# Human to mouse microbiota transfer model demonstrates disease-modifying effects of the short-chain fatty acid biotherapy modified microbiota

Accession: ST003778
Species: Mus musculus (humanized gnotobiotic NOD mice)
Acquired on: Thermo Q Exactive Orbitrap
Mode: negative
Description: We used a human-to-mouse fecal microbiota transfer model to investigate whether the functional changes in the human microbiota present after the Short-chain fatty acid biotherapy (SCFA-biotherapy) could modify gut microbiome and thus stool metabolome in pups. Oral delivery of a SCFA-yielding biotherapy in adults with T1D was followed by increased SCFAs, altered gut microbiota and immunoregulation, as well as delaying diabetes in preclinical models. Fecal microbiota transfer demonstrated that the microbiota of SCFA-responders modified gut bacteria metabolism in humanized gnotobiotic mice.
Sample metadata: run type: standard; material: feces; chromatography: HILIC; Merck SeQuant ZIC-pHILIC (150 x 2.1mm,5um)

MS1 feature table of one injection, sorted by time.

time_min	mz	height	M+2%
5.80	93.001	1.0e5	-
5.80	91.026	7.5e4	-
5.80	91.032	6.3e4	-
5.80	375.869	4.3e4	-
5.81	91.030	8.6e4	-
5.81	91.016	8.0e4	-
5.83	734.733	3.4e4	-
5.84	356.904	8.9e4	-
5.84	173.072	8.7e4	-
5.89	97.066	5.5e4	-
5.89	91.033	4.3e4	-
5.89	282.911	3.5e4	-
5.91	300.291	1.1e5	-
5.92	89.024	1.1e5	-
5.96	101.981	1.1e5	-
5.96	212.835	5.4e4	-
5.96	229.062	5.2e4	-
5.96	136.863	3.5e4	-
5.97	200.942	6.3e4	-
5.97	214.833	5.0e4	-
6.02	840.697	4.6e4	-
6.05	194.046	1.1e5	-
6.05	162.064	3.3e4	-
6.10	162.073	7.7e4	-
6.13	162.092	3.4e4	-
6.19	109.041	2.0e5	-
6.19	107.036	1.9e5	-
6.19	132.057	1.3e5	-
6.19	163.062	9.2e4	-
6.19	136.052	9.2e4	-
6.19	120.057	7.2e4	-
6.19	121.052	5.7e4	-
6.19	133.052	5.5e4	-
6.19	150.067	5.3e4	-
6.19	130.041	5.3e4	-
6.19	186.078	5.0e4	-
6.19	138.067	4.5e4	-
6.19	110.036	4.4e4	-
6.19	118.041	4.2e4	-
6.21	134.973	3.2e4	-
